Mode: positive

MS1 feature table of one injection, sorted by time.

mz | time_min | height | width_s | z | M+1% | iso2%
461.016 | 9.45 | 2.4e5 | 15 | - | - | -
368.048 | 9.45 | 1.7e5 | 13 | - | - | -
315.011 | 9.45 | 1.5e5 | 19 | - | - | -
379.102 | 9.45 | 1.5e5 | 7 | - | - | -
370.097 | 9.45 | 1.4e5 | 17 | - | - | -
170.097 | 9.45 | 1.2e5 | 18 | - | - | -
208.093 | 9.45 | 9.8e4 | 6 | - | - | -
737.136 | 9.45 | 9.4e4 | 13 | - | - | -
396.029 | 9.45 | 9.1e4 | 12 | - | - | -
189.051 | 9.45 | 7.3e4 | 12 | - | - | -
232.043 | 9.48 | 4.8e5 | 19 | - | - | -
551.073 | 9.48 | 4.6e5 | 19 | - | - | -
368.099 | 9.48 | 4.4e5 | 13 | - | - | -
385.054 | 9.48 | 4.4e5 | 10 | - | - | -
426.104 | 9.48 | 2.9e5 | 10 | - | - | -
738.133 | 9.48 | 2.3e5 | 16 | - | - | -
367.102 | 9.48 | 1.5e5 | 10 | - | - | -
342.102 | 9.48 | 1.3e5 | 15 | - | - | -
408.093 | 9.48 | 1.2e5 | 12 | - | - | -
181.083 | 9.48 | 1.0e5 | 7 | - | - | -
214.995 | 9.48 | 9.8e4 | 10 | - | - | -
256.263 | 9.48 | 9.4e4 | 13 | - | - | -
245.076 | 9.48 | 9.1e4 | 9 | - | - | -
742.092 | 9.50 | 4.5e5 | 15 | - | - | -
298.096 | 9.50 | 4.0e5 | 12 | - | - | -
408.106 | 9.50 | 3.1e5 | 16 | - | - | -
134.045 | 9.50 | 3.1e5 | 6 | - | - | -
431.059 | 9.50 | 2.8e5 | 10 | - | - | -
294.081 | 9.50 | 2.8e5 | 10 | - | - | -
339.103 | 9.50 | 2.7e5 | 16 | - | - | -
567.053 | 9.50 | 2.6e5 | 23 | - | - | -
391.018 | 9.50 | 2.5e5 | 17 | - | - | -
88.112 | 9.50 | 2.5e5 | 12 | - | - | -
398.016 | 9.50 | 2.4e5 | 13 | - | - | -
593.042 | 9.50 | 2.0e5 | 15 | - | - | -
438.105 | 9.50 | 1.7e5 | 7 | - | - | -
210.097 | 9.50 | 1.7e5 | 12 | - | - | -
559.057 | 9.50 | 1.4e5 | 9 | - | - | -
300.090 | 9.50 | 1.3e5 | 10 | - | - | -
560.058 | 9.50 | 1.3e5 | 12 | - | - | -
266.123 | 9.50 | 1.1e5 | 9 | - | - | -
418.064 | 9.50 | 1.1e5 | 12 | - | - | -
562.101 | 9.50 | 1.1e5 | 10 | - | - | -
371.039 | 9.50 | 9.4e4 | 9 | - | - | -
144.982 | 9.53 | 4.9e5 | 36 | - | - | -
233.059 | 9.53 | 4.9e5 | 10 | - | - | -
144.066 | 9.53 | 4.4e5 | 15 | - | - | -
252.071 | 9.53 | 3.9e5 | 9 | - | - | -
206.066 | 9.53 | 3.6e5 | 13 | - | - | -
92.046 | 9.53 | 3.1e5 | 6 | - | - | -
396.093 | 9.53 | 2.0e5 | 10 | - | - | -
281.061 | 9.53 | 1.9e5 | 23 | - | - | -
117.066 | 9.53 | 1.8e5 | 6 | - | - | -
77.021 | 9.53 | 1.3e5 | 6 | - | - | -
178.071 | 9.53 | 1.2e5 | 12 | - | - | -
264.090 | 9.53 | 7.3e4 | 9 | - | - | -
76.021 | 9.55 | 4.8e5 | 12 | - | - | -
250.092 | 9.55 | 4.0e5 | 16 | - | - | -
290.067 | 9.55 | 2.8e5 | 6 | - | - | -
470.106 | 9.55 | 2.3e5 | 6 | - | - | -
267.097 | 9.55 | 1.9e5 | 12 | - | - | -
195.123 | 9.55 | 1.2e5 | 17 | - | - | -
373.055 | 9.55 | 1.2e5 | 12 | - | - | -
148.052 | 9.58 | 4.5e5 | 13 | - | - | -
148.014 | 9.58 | 4.4e5 | 6 | - | - | -
414.104 | 9.58 | 4.0e5 | 13 | - | - | -
172.061 | 9.58 | 2.7e5 | 18 | - | - | -
324.092 | 9.58 | 1.6e5 | 16 | - | - | -
107.065 | 9.58 | 1.2e5 | 9 | - | - | -
346.046 | 9.60 | 4.1e5 | 7 | - | - | -
338.119 | 9.60 | 2.7e5 | 13 | - | - | -
238.045 | 9.60 | 2.4e5 | 6 | - | - | -
519.179 | 9.60 | 2.2e5 | 7 | - | - | -
175.071 | 9.60 | 1.8e5 | 13 | - | - | -
170.043 | 9.60 | 1.6e5 | 10 | - | - | -
153.071 | 9.60 | 1.5e5 | 18 | - | - | -
227.102 | 9.60 | 1.4e5 | 13 | - | - | -
80.049 | 9.60 | 1.4e5 | 7 | - | - | -
194.118 | 9.60 | 1.1e5 | 16 | - | - | -
85.028 | 9.62 | 4.1e5 | 18 | - | - | -
251.185 | 9.62 | 1.5e5 | 7 | - | - | -
420.318 | 9.62 | 1.2e5 | 22 | - | - | -
86.096 | 9.65 | 4.1e5 | 7 | - | - | -
566.105 | 9.65 | 2.3e5 | 13 | - | - | -
184.337 | 9.65 | 2.3e5 | 25 | - | - | -
207.059 | 9.65 | 2.0e5 | 32 | - | - | -
244.165 | 9.65 | 1.8e5 | 22 | - | - | -
165.113 | 9.65 | 1.2e5 | 15 | - | - | -
75.031 | 9.65 | 1.2e5 | 16 | - | - | -
184.056 | 9.67 | 3.9e5 | 16 | - | - | -
551.158 | 9.67 | 3.3e5 | 13 | - | - | -
399.130 | 9.67 | 3.3e5 | 9 | - | - | -
88.076 | 9.67 | 2.7e5 | 412 | - | - | -
573.138 | 9.67 | 2.4e5 | 13 | - | - | -
158.154 | 9.67 | 2.0e5 | 15 | - | - | -
378.123 | 9.67 | 1.6e5 | 15 | - | - | -
74.096 | 9.67 | 1.4e5 | 73 | - | - | -
131.056 | 9.70 | 1.8e5 | 10 | - | - | -
89.055 | 9.70 | 1.1e5 | 19 | - | - | -
149.066 | 9.72 | 5.0e5 | 18 | - | - | -
